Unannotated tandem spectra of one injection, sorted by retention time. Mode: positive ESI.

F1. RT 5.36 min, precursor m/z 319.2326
137.0934	0.075
149.0971	0.082
243.9972	0.093
245.2254	0.082
250.1189	0.086
273.2162	0.086
284.2068	0.079
301.2186	1.000
302.2200	0.380
317.3228	0.380

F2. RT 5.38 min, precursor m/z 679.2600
123.0765	0.080
217.0202	0.077
256.0365	0.083
302.2104	0.080
337.1020	0.733
338.1014	0.103
361.9515	0.080
365.1334	1.000
366.1391	0.170
381.7361	0.087

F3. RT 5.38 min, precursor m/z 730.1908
105.0328	0.268
149.0602	0.449
178.9981	0.164
197.0103	0.115
337.0994	0.101
416.0666	0.631
417.0651	0.296
434.0723	1.000
435.0793	0.167
438.0638	0.132

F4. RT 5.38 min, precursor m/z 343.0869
105.0324	1.000
149.0577	0.908
163.0726	0.631
238.9942	0.163
267.0164	0.177
269.0151	0.124
283.0187	0.184
287.0197	0.142
341.0822	0.142
343.0831	0.816

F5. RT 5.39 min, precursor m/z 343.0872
105.0324	0.888
149.0582	1.000
150.0607	0.159
163.0748	0.607
212.9841	0.140
238.9999	0.184
265.0107	0.140
267.0142	0.252
283.0233	0.193
285.0231	0.333

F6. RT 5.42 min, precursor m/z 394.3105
110.0697	1.000
138.9861	0.203
156.0741	0.365
177.0919	0.169
251.1858	0.162
337.1050	0.176
338.1007	0.155
348.2979	0.263
354.2275	0.155
376.2935	0.237

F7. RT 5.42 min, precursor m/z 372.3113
105.0311	0.148
149.0569	0.218
169.1040	0.047
211.2057	0.065
268.2629	0.061
299.9059	0.059
313.2350	0.135
314.2404	0.097
370.2547	0.057
372.3092	1.000

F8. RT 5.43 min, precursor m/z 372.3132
105.0312	0.040
111.0766	0.045
149.0576	0.152
154.0904	0.047
174.1226	0.042
240.2321	0.040
268.2612	0.063
313.2399	0.159
370.2552	0.100
372.3083	1.000

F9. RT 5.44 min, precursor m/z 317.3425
104.0503	0.041
105.0327	0.374
108.0839	0.041
129.0495	0.043
149.0590	1.000
150.0610	0.166
151.0626	0.043
158.1019	0.039
171.9728	0.047
205.1151	0.045

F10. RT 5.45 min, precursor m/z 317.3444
105.0316	0.156
106.0355	0.045
135.1133	0.028
141.9574	0.031
143.0706	0.032
149.0587	1.000
150.0625	0.211
187.1007	0.029
281.2498	0.030
315.1803	0.040

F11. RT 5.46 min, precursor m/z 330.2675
95.0879	0.039
105.0321	0.223
106.0484	0.121
127.9902	0.037
142.0262	0.042
149.0596	1.000
150.0621	0.086
187.1415	0.040
207.2074	0.057
280.2253	0.053

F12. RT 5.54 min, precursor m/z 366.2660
130.0499	0.136
157.0141	0.103
171.1060	0.107
193.0543	0.131
195.1345	0.112
199.0252	0.107
245.1073	0.107
280.1891	0.173
348.2506	0.612
366.2627	1.000

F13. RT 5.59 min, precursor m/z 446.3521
113.9596	0.069
125.0964	0.064
131.0722	0.064
143.1017	0.110
229.1166	0.082
236.1463	0.153
297.1787	0.077
345.1455	0.059
400.1174	0.102
446.3472	1.000

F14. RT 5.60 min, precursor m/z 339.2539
107.0901	0.071
157.9822	0.071
163.0755	0.060
207.1163	0.057
212.0801	0.057
219.2226	0.060
305.1312	0.060
322.2644	0.060
337.1024	1.000
339.2489	0.330

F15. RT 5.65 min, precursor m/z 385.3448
107.0512	0.097
147.1131	0.118
171.0981	0.080
205.1296	0.097
322.3094	0.322
327.2496	0.128
345.1269	0.093
383.2022	0.173
383.2766	0.114
385.3413	1.000

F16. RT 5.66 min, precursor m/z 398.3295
95.0605	0.117
209.1152	0.096
255.1592	0.096
282.2743	0.100
339.2437	0.163
345.2376	0.159
373.2183	0.096
376.6798	0.105
379.3121	0.096
398.3248	1.000

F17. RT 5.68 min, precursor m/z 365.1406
121.1016	0.741
131.0857	0.889
133.0781	0.815
151.0650	1.000
153.1221	1.000
170.1060	0.741
177.0893	0.741
187.1470	0.778
208.0241	0.741
229.0201	0.741

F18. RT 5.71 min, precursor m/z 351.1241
105.0669	0.862
113.0529	0.759
141.0541	0.759
147.0768	1.000
151.0943	0.759
205.1522	0.724
209.1181	0.724
303.1857	0.862
313.2271	0.793
333.3614	0.827

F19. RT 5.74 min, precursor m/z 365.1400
93.0667	0.068
109.0991	0.073
127.0383	0.065
154.9678	0.065
175.1526	0.062
201.0298	0.062
203.1807	0.068
240.0812	0.062
275.2125	0.062
365.1353	1.000

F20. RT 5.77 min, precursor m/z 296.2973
137.0942	0.082
147.0576	0.064
177.1609	0.064
195.0733	0.066
237.2220	0.082
255.0863	0.088
257.2462	0.144
276.2527	0.066
279.1451	0.069
296.2931	1.000

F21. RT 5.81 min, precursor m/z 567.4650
291.1956	0.046
293.2063	0.187
294.2145	0.080
295.2219	1.000
296.2257	0.213
297.2019	0.073
297.2293	0.059
314.2264	0.046
329.1964	0.039
565.3303	0.042

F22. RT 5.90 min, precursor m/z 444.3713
145.0487	0.132
148.9782	0.073
183.1004	0.059
184.9858	0.059
201.1484	0.059
202.1450	0.065
244.0625	0.062
303.1859	0.059
356.3039	0.059
444.3675	1.000

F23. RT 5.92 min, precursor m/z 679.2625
149.1279	0.060
207.1392	0.066
267.0451	0.081
337.1012	1.000
338.1061	0.383
339.1079	0.089
365.1328	0.527
366.1352	0.102
367.1522	0.066
482.3744	0.063

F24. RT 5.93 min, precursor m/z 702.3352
105.0330	0.083
163.0745	0.325
164.0797	0.028
275.1104	0.025
343.1541	0.154
344.1555	0.032
360.1790	0.023
361.1802	0.024
365.1342	1.000
366.1401	0.029

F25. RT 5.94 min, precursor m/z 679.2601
164.0772	0.057
245.0946	0.068
335.2195	0.122
337.1027	1.000
338.1058	0.198
339.1121	0.166
354.2239	0.065
365.1349	0.514
366.1351	0.122
677.4166	0.090

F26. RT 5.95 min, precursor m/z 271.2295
111.1148	0.244
121.1017	0.236
133.1003	0.202
135.1149	0.194
137.1298	0.205
161.1345	0.240
217.1938	0.504
225.2165	0.364
253.2155	0.221
271.2259	1.000

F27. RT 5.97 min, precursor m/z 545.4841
121.0979	0.160
143.1073	0.107
163.1439	0.126
219.2111	0.160
237.2186	0.381
238.2259	0.198
255.2305	1.000
256.2333	0.321
273.2431	0.120
487.3080	0.141

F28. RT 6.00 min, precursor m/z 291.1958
121.0644	0.815
151.1163	0.927
153.0852	1.000
181.1657	0.778
258.1307	0.852

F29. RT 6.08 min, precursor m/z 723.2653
146.0899	0.044
163.0765	0.044
273.1122	0.041
343.2307	0.046
379.1609	0.051
381.1086	1.000
382.1129	0.289
383.1115	0.226
427.1056	0.042
450.2015	0.039

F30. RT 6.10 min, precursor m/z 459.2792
105.0318	0.125
135.0803	0.211
163.0752	0.160
173.0997	0.117
191.1040	1.000
192.1091	0.179
253.1346	0.114
309.2009	0.302
323.1640	0.094
414.0805	0.154

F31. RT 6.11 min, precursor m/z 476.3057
107.0454	0.103
135.0776	0.122
173.0955	0.119
191.1067	1.000
192.1098	0.106
235.1403	0.100
309.2056	0.319
323.1529	0.156
459.2673	0.159
474.3752	0.100

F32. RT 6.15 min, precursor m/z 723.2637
221.1340	0.060
360.1833	0.054
365.1362	0.222
381.1087	1.000
382.1086	0.327
383.1055	0.185
429.2534	0.054
586.3422	0.056
715.2914	0.056
721.3838	0.054

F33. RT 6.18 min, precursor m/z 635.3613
291.1872	0.077
293.2083	0.106
294.2124	0.089
337.0999	0.082
365.1353	1.000
366.1368	0.324
366.2255	0.070
367.2409	0.238
368.2477	0.067
618.7298	0.070

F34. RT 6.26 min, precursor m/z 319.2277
148.1299	0.287
152.1200	0.213
181.0774	0.204
211.1470	0.213
239.1272	0.194
257.1412	0.213
276.1389	0.222
301.2167	0.259
317.1393	0.315
317.2070	1.000

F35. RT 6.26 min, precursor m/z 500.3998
197.0944	0.118
236.1491	0.268
237.1543	0.105
301.1862	0.111
468.2784	0.095
479.3072	0.101
481.2929	0.105
482.3842	0.124
497.3506	0.088
500.3927	1.000

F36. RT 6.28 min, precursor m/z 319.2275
109.0970	0.300
235.1563	0.329
239.1325	0.486
256.0554	0.343
257.1382	0.471
257.1892	0.314
277.2082	0.329
279.1813	0.343
298.1652	0.314
317.2061	1.000

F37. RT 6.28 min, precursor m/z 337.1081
135.1156	0.758
171.0069	1.000
196.9827	0.667
245.1817	0.667
255.0987	0.697
279.0650	0.697
299.0663	0.758
311.1309	0.788
333.1363	0.939
335.2119	0.697

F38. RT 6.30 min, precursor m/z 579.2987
149.0218	0.034
205.1238	0.037
279.2312	0.054
295.1392	0.036
301.1411	1.000
302.1431	0.204
317.1841	0.051
336.1916	0.050
381.1846	0.039
577.3283	0.105

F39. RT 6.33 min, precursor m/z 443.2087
107.0490	0.055
107.9312	0.055
147.1180	0.052
227.1647	0.059
319.2060	0.078
325.0580	0.052
363.2466	0.088
440.3768	0.052
441.1866	0.071
443.2046	1.000

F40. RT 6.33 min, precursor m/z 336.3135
129.0701	0.407
133.0835	0.370
133.1030	0.389
135.0789	0.389
151.0944	1.000
152.9428	0.463
185.1265	0.389
213.2267	0.463
285.2269	0.407
321.2446	0.444

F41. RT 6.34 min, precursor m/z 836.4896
319.2815	0.197
336.3145	0.106
341.2659	1.000
342.2707	0.307
371.1633	0.117
421.2236	0.561
422.2284	0.205
423.2163	0.102
443.2035	0.326
761.4769	0.182

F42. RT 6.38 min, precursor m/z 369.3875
109.1012	0.011
189.1105	0.008
227.1186	0.008
296.2744	0.007
323.8938	0.007
324.3250	0.127
325.3276	0.059
326.3350	0.012
367.2435	0.007
369.3831	1.000

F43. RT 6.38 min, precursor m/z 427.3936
135.1189	0.063
204.0859	0.105
221.1903	0.040
277.1522	0.040
280.7950	0.038
293.2195	0.044
323.0356	0.040
324.3256	1.000
325.3257	0.206
326.3356	0.061

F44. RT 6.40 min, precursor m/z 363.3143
106.0371	0.349
133.0842	0.619
153.1049	0.349
163.0745	1.000
165.0795	0.413
177.1079	0.444
195.1222	0.778
267.2375	0.397
335.2482	0.381
363.3096	0.762

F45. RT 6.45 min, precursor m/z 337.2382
98.9748	0.467
142.9327	0.481
193.0813	0.428
195.1176	0.260
273.2206	0.363
289.1669	0.260
298.1181	0.299
307.1763	0.273
326.2450	0.363
337.2407	1.000

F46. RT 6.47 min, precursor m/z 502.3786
292.2352	0.091
359.2068	0.169
360.2023	0.073
407.3364	1.000
408.3399	0.226
424.3571	0.257
485.3432	0.496
486.3501	0.190
487.3518	0.086
502.3711	0.153

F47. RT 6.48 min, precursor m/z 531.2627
142.9380	0.144
186.1366	0.050
248.1387	0.052
311.2247	0.052
387.2429	0.070
411.3082	0.090
452.3904	0.155
471.3044	0.120
529.3448	0.354
531.2554	1.000

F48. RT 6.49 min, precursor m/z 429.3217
109.1033	0.027
160.0881	0.031
163.9957	0.026
324.3344	0.040
342.1966	0.025
363.9740	0.029
369.3036	0.025
396.3189	0.026
412.2523	0.030
429.3170	1.000

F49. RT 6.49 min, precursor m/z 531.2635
131.0079	0.250
133.0915	0.178
142.9372	1.000
407.3422	0.243
411.3083	0.283
427.3005	0.329
451.2949	0.184
452.3935	0.375
453.3894	0.263
529.3483	0.559

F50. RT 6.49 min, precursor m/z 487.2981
133.0863	0.122
177.1105	0.104
181.1256	0.097
221.1517	0.083
239.1475	0.269
257.2440	0.155
301.2826	0.077
407.3354	1.000
408.3383	0.246
485.2836	0.193

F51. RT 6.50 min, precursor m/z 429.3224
131.1131	0.034
197.1922	0.043
221.1282	0.032
253.2130	0.027
280.2422	0.026
324.3289	0.027
369.3011	0.095
370.3036	0.032
418.6838	0.029
429.3168	1.000

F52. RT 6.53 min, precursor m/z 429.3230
105.0669	0.523
115.0530	0.523
129.0835	0.546
133.0850	0.523
145.1001	0.546
161.1349	0.523
215.1983	0.978
319.7169	0.591
324.3291	0.750
369.2997	1.000

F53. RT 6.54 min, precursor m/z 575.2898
142.9374	0.053
195.0614	0.023
239.0845	0.030
319.2140	0.021
455.3342	0.046
471.3269	0.032
495.3268	0.019
496.4152	0.057
497.4240	0.019
575.2828	1.000

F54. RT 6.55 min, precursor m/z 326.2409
116.9696	0.478
118.9822	0.630
158.1087	0.630
173.1509	0.522
183.0977	0.478
264.1936	0.891
267.2723	0.674
285.2795	1.000
286.2822	0.804
301.2193	0.500

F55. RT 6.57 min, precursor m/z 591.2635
135.1227	0.058
301.2746	0.077
327.1963	0.075
495.3872	0.243
496.3904	0.151
506.3034	0.085
512.4144	1.000
513.4177	0.160
588.3729	0.141
591.2591	0.215

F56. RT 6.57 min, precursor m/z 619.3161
142.9373	0.033
239.0844	0.029
265.1009	0.021
319.2257	0.026
383.2705	0.023
499.3572	0.142
500.3627	0.039
515.3599	0.023
539.3523	0.026
619.3082	1.000

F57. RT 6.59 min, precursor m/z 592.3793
175.0977	0.049
177.1116	0.075
327.1984	0.062
378.0899	0.053
495.3877	0.366
496.3901	0.180
497.3914	0.098
512.4146	1.000
513.4153	0.308
517.3748	0.173

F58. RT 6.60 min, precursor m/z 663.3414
195.0568	0.061
237.0752	0.051
239.0895	0.054
365.1335	0.065
455.3311	0.044
543.3889	0.179
544.3881	0.064
562.4075	0.051
563.3986	0.054
663.3370	1.000

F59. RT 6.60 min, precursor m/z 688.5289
177.1122	0.151
188.1059	0.093
271.2660	0.093
365.1304	0.116
503.3073	0.120
561.3985	0.136
605.4198	0.101
671.4845	0.171
672.4883	0.109
688.5211	1.000

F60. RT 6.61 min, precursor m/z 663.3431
239.0887	0.043
363.2473	0.028
365.1326	0.028
543.3866	0.161
544.3883	0.100
561.3947	0.042
562.3940	0.028
563.4041	0.055
583.4501	0.032
663.3361	1.000

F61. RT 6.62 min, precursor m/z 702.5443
504.3029	0.043
587.4088	0.090
605.4222	1.000
606.4261	0.355
607.4265	0.109
608.4375	0.066
622.4009	0.096
686.4975	0.047
700.5076	0.057
702.5356	0.271

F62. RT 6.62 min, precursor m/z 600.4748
133.0848	0.175
177.1103	0.135
257.2477	0.175
301.2743	0.157
415.2578	0.172
517.3660	0.250
518.3734	0.199
583.4404	0.464
584.4398	0.265
600.4680	1.000

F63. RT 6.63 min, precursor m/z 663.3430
133.0836	0.049
257.2444	0.047
309.1963	0.048
337.1055	0.068
543.3847	0.166
562.4016	0.062
583.4396	0.130
584.4418	0.058
659.5124	0.072
663.3352	1.000

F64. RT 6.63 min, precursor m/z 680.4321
337.1096	0.053
351.2474	0.134
365.1346	0.105
415.2575	0.066
583.4439	0.086
584.4694	0.072
600.4679	1.000
601.4692	0.287
602.4747	0.087
605.4209	0.219

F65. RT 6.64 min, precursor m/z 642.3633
133.0844	0.079
177.1096	0.066
315.1893	0.075
317.2057	0.270
408.8126	0.057
459.2828	0.070
460.2875	0.059
561.3983	1.000
562.4022	0.257
563.4077	0.090

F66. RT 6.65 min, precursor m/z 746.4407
138.9862	0.023
631.4412	0.044
644.4929	0.027
645.4965	0.054
646.4968	0.030
649.4486	1.000
650.4521	0.426
651.4581	0.093
652.4518	0.029
729.5345	0.045

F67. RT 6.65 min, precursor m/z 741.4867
134.0939	0.058
276.2096	0.051
306.7063	0.058
310.1525	0.056
466.2845	0.060
486.7419	0.067
644.4918	1.000
645.4965	0.369
646.4949	0.063
649.4478	0.922

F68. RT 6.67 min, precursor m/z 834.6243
397.2496	0.053
719.4842	0.065
733.5544	0.077
734.5464	0.061
737.5006	0.953
738.5024	0.319
739.5193	0.104
817.5850	0.087
818.5865	0.083
834.6166	1.000

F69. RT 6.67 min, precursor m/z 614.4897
133.0828	0.087
223.9159	0.091
265.1736	0.115
269.0794	0.091
415.2560	0.123
416.2516	0.103
582.8572	0.091
597.4569	0.300
598.4636	0.202
614.4839	1.000

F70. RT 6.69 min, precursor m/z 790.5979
133.0844	0.237
177.1083	0.484
183.2105	0.258
263.1281	0.280
265.1592	0.258
415.2596	0.247
693.4750	1.000
694.4812	0.699
773.5547	0.570
774.5563	0.269

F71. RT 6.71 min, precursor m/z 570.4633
133.0862	0.173
177.1049	0.141
222.1404	0.102
265.1601	0.137
271.2591	0.110
371.2227	0.224
529.8940	0.106
553.4274	0.475
554.4253	0.153
570.4583	1.000

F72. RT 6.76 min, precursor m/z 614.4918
177.1105	0.063
265.1613	0.098
271.2530	0.063
315.2872	0.089
337.1011	0.148
371.2315	0.077
415.2525	0.085
597.4551	0.728
598.4583	0.242
614.4836	1.000

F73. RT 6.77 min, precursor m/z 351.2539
151.0959	1.000
163.1539	0.377
170.9939	0.333
174.0807	0.290
215.0417	0.362
236.0718	0.333
259.0450	0.290
291.1903	0.304
294.1767	0.304
306.1283	0.290

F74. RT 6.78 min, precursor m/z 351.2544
130.9993	0.145
151.0916	1.000
168.1462	0.167
220.2126	0.167
230.1438	0.152
281.0682	0.159
305.2039	0.145
348.7462	0.225
349.1162	0.167
349.2431	0.348

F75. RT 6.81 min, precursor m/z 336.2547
132.0914	0.444
137.1360	0.578
149.0581	1.000
151.0625	0.444
153.0188	0.489
205.1920	0.467
229.1855	0.467
293.1954	0.800
313.1512	0.778
317.2795	0.533

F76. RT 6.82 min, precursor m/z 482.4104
101.0605	0.091
133.0851	0.140
134.0868	0.091
223.1988	0.120
241.2141	0.136
283.1729	0.955
355.2805	0.110
449.7923	0.123
465.3784	1.000
466.3788	0.364

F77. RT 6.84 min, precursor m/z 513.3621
105.0302	0.529
177.0905	0.843
218.1374	0.588
223.1697	0.431
263.1604	0.451
270.1697	0.451
315.2889	0.431
397.2678	1.000
455.3095	0.510
456.3263	0.471

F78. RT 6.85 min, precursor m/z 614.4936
133.0861	0.301
265.1693	0.301
271.2625	0.230
321.2336	0.292
327.2047	0.327
365.1365	0.389
371.2216	0.345
415.2565	0.239
597.4531	1.000
598.4587	0.425

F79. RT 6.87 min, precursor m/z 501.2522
143.1039	0.060
177.0893	0.060
205.1978	0.104
255.2322	0.073
261.0971	0.081
336.1697	0.060
361.2028	0.086
397.2964	0.060
499.3593	0.112
501.2464	1.000

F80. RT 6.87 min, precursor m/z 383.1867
110.9426	0.070
120.0646	0.179
150.0112	0.061
157.8896	0.061
195.1204	0.107
229.0622	0.064
297.1646	0.064
305.1865	0.059
349.2701	0.067
383.1817	1.000

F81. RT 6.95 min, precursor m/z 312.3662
111.1186	0.729
121.0994	0.676
149.0549	1.000
187.1552	0.676
196.0213	0.702
205.1181	0.567
233.1839	0.676
248.8314	0.567
267.9521	0.540
289.1178	0.729

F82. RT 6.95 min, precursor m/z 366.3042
95.0876	0.912
128.1522	0.677
132.9635	0.824
143.0849	0.706
147.9655	0.618
167.1037	0.677
181.1256	0.647
243.0930	1.000
288.1248	0.677
340.6537	0.618

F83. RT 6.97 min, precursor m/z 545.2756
163.0473	0.094
265.1541	0.102
273.1809	0.109
281.1213	0.094
317.1720	0.109
329.2067	0.253
441.3245	0.098
466.4086	0.109
542.4971	0.117
545.2716	1.000

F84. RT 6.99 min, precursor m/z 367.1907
185.0044	0.100
285.1373	0.216
287.1288	0.125
303.1447	0.130
304.1475	0.105
321.1558	0.101
339.1650	0.120
341.1620	0.080
365.1356	1.000
365.2646	0.179

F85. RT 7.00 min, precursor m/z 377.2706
103.0537	0.107
105.0668	0.092
120.0799	0.153
121.0862	0.092
166.0839	0.306
167.0881	0.138
264.9210	0.096
374.2945	0.123
375.3078	0.142
377.2651	1.000

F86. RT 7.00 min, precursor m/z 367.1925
130.9979	0.071
133.1010	0.066
285.1371	0.159
303.1418	0.146
321.1526	0.113
339.1650	0.080
344.1696	0.082
346.1736	0.066
365.1342	1.000
365.2641	0.366

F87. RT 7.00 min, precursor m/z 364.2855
116.9710	0.189
126.9643	0.099
130.9992	0.099
251.0391	0.176
285.1371	0.155
313.2622	0.103
321.1568	0.189
321.1941	0.150
362.2668	0.253
364.2823	1.000

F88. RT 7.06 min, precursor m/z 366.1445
141.9575	0.815
238.1383	1.000
243.0956	0.630
302.3140	0.704
323.1653	0.704
326.0656	0.704
327.2010	0.815
347.2007	0.667

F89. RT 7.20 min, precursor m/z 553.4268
94.0706	0.051
143.1064	0.058
285.0151	0.053
299.1931	1.000
300.1978	0.224
301.2078	0.113
302.2138	0.065
513.1048	0.053
521.3430	0.069
550.4717	0.069

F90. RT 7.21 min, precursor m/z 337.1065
135.0810	0.050
137.0197	0.045
294.1871	0.077
295.2087	0.050
311.1870	0.098
312.1901	0.143
317.1735	0.052
329.2005	0.123
335.3028	0.048
337.1041	1.000

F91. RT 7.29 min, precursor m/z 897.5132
369.2914	0.591
370.2960	0.198
371.3002	0.191
449.2550	0.139
471.2318	1.000
472.2321	0.198
473.2336	0.109
695.1132	0.083
817.5399	0.330
818.5423	0.175

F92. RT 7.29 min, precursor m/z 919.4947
247.9294	0.265
250.9104	0.186
320.9183	0.258
431.9464	0.231
453.9525	0.269
471.2339	1.000
565.9614	0.239
677.9786	0.447
789.9860	0.651
919.4886	0.398

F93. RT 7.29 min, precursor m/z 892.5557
182.0098	0.067
365.3334	0.073
369.2951	1.000
369.3462	0.079
370.2995	0.182
449.2537	0.621
450.2534	0.094
451.2548	0.130
471.2357	0.221
817.5435	0.070

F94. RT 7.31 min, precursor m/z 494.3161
121.0994	0.087
148.1251	0.083
149.1309	0.090
186.9431	0.090
369.2960	1.000
370.3016	0.213
423.2277	0.087
449.2530	0.491
450.2639	0.256
451.2459	0.126

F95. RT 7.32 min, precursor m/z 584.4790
133.0838	0.079
177.1121	0.072
221.1394	0.081
222.1491	0.075
285.2788	0.116
371.2260	0.081
567.4479	0.437
568.4529	0.176
569.4542	0.086
584.4713	1.000

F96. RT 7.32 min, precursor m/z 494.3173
125.0939	0.077
127.0763	0.080
149.1309	0.080
369.2948	1.000
370.2981	0.313
401.3014	0.087
449.2515	0.889
450.2549	0.118
451.2703	0.087
467.8006	0.080

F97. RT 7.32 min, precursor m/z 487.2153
93.0705	0.103
111.0807	0.095
123.1161	0.149
151.1455	0.099
206.9958	0.107
225.2195	1.000
243.2291	0.525
244.2363	0.231
261.2404	0.140
392.3712	0.128

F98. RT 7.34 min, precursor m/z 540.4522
133.0841	0.211
177.1105	0.166
285.2741	0.126
327.1989	0.144
329.2998	0.101
413.3224	0.105
414.3276	0.146
523.4194	1.000
524.4237	0.410
540.4451	0.547

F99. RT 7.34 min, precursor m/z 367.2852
97.1028	0.040
107.0735	0.043
111.1164	0.043
269.8593	0.047
338.2032	0.045
364.9396	0.049
365.0854	0.040
365.1350	1.000
365.2647	0.089
367.2802	0.332

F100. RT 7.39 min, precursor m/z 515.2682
142.9382	0.035
177.0929	0.046
391.3342	0.050
397.2672	0.085
398.2669	0.030
436.3992	0.135
437.4030	0.075
465.1642	0.030
513.3517	0.153
515.2611	1.000

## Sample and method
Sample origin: Homo sapiens
MS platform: maXis
Material: skin swab
Dataset: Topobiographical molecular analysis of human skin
